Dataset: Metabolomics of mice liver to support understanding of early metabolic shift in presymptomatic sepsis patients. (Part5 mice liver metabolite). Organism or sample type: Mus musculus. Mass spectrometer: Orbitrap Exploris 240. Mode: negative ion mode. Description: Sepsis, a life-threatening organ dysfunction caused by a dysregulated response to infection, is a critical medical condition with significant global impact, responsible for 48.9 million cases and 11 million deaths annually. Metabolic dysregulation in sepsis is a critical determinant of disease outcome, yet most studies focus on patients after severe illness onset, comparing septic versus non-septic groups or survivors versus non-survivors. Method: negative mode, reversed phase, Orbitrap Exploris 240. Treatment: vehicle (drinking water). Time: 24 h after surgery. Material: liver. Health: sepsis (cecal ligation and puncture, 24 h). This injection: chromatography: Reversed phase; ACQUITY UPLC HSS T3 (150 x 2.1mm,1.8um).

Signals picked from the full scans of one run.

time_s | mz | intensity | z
544 | 654.806 | 4.3e4 | -
544 | 463.890 | 3.7e4 | -
545 | 495.115 | 2.5e5 | 1
545 | 482.138 | 1.1e5 | -
545 | 383.221 | 7.6e4 | -
545 | 738.022 | 6.4e4 | -
545 | 550.125 | 4.9e4 | -
545 | 434.137 | 4.8e4 | -
545 | 490.169 | 4.7e4 | -
545 | 492.167 | 4.2e4 | -
545 | 508.135 | 3.7e4 | -
545 | 459.139 | 2.3e5 | 1
545 | 514.148 | 1.4e5 | -
545 | 455.188 | 6.6e4 | -
545 | 505.244 | 5.5e4 | -
545 | 417.207 | 5.3e4 | -
545 | 480.140 | 5.1e4 | -
545 | 444.166 | 4.7e4 | -
545 | 582.136 | 4.1e4 | -
545 | 463.151 | 4.1e4 | -
545 | 727.994 | 3.8e4 | -
545 | 508.086 | 3.7e4 | -
547 | 186.904 | 1.4e5 | -
547 | 241.914 | 8.6e4 | -
547 | 98.939 | 8.5e4 | -
547 | 145.923 | 5.5e4 | -
547 | 184.856 | 4.9e4 | -
547 | 174.926 | 4.6e4 | -
547 | 183.856 | 4.4e4 | -
547 | 162.933 | 4.2e4 | -
547 | 203.074 | 3.8e4 | -
549 | 443.332 | 1.8e5 | 1
549 | 542.249 | 1.2e5 | -
549 | 532.220 | 1.1e5 | -
549 | 522.193 | 4.9e4 | -
549 | 214.926 | 4.3e4 | -
549 | 219.951 | 1.1e5 | -
549 | 293.179 | 4.5e4 | -
550 | 223.901 | 1.0e5 | -
550 | 233.890 | 4.0e4 | -
551 | 489.214 | 1.8e5 | -
551 | 506.205 | 1.0e5 | -
551 | 557.202 | 1.0e5 | -
551 | 102.934 | 6.9e4 | -
551 | 567.157 | 6.9e4 | -
551 | 175.962 | 4.9e4 | -
551 | 127.942 | 4.4e4 | -
551 | 106.944 | 4.3e4 | -
551 | 703.132 | 4.0e4 | -
551 | 165.844 | 3.9e4 | -
551 | 624.707 | 3.7e4 | -
551 | 141.936 | 3.6e4 | -
551 | 190.933 | 5.7e4 | -
551 | 406.122 | 5.5e4 | -
551 | 541.824 | 5.0e4 | -
551 | 174.865 | 4.2e4 | -
552 | 126.881 | 2.3e5 | -
552 | 271.228 | 5.5e4 | -
552 | 464.803 | 4.6e4 | -
553 | 538.826 | 4.1e4 | -
553 | 416.150 | 4.8e4 | -
553 | 474.781 | 3.9e4 | -
554 | 309.856 | 4.3e4 | -
555 | 510.133 | 9.0e4 | -
555 | 619.767 | 4.7e4 | -
555 | 461.178 | 4.2e4 | -
556 | 709.991 | 1.8e5 | 1
556 | 421.079 | 1.8e5 | -
556 | 373.204 | 1.5e5 | -
556 | 418.130 | 1.1e5 | -
556 | 699.962 | 9.7e4 | -
556 | 520.161 | 8.6e4 | -
556 | 564.060 | 8.1e4 | -
556 | 431.107 | 7.3e4 | -
556 | 701.960 | 5.3e4 | -
556 | 447.092 | 5.0e4 | -
556 | 423.075 | 4.3e4 | -
556 | 490.132 | 4.2e4 | -
556 | 417.850 | 3.9e4 | -
556 | 496.790 | 3.8e4 | -
556 | 445.092 | 3.8e4 | -
556 | 444.879 | 3.7e4 | -
557 | 480.103 | 9.5e4 | -
557 | 470.074 | 5.5e4 | -
557 | 738.767 | 4.5e4 | -
558 | 619.289 | 7.9e4 | -
559 | 250.145 | 9.5e4 | -
559 | 260.917 | 4.2e4 | -
559 | 390.873 | 4.1e4 | -
559 | 393.894 | 4.0e4 | -
559 | 178.904 | 3.9e4 | -
559 | 544.818 | 3.9e4 | -
559 | 672.780 | 3.9e4 | -
559 | 511.819 | 3.7e4 | -
559 | 371.291 | 7.3e4 | -
559 | 189.858 | 6.6e4 | -
559 | 198.932 | 4.1e4 | -
559 | 530.792 | 3.6e4 | -
560 | 325.906 | 3.7e4 | -
561 | 219.951 | 8.1e4 | -
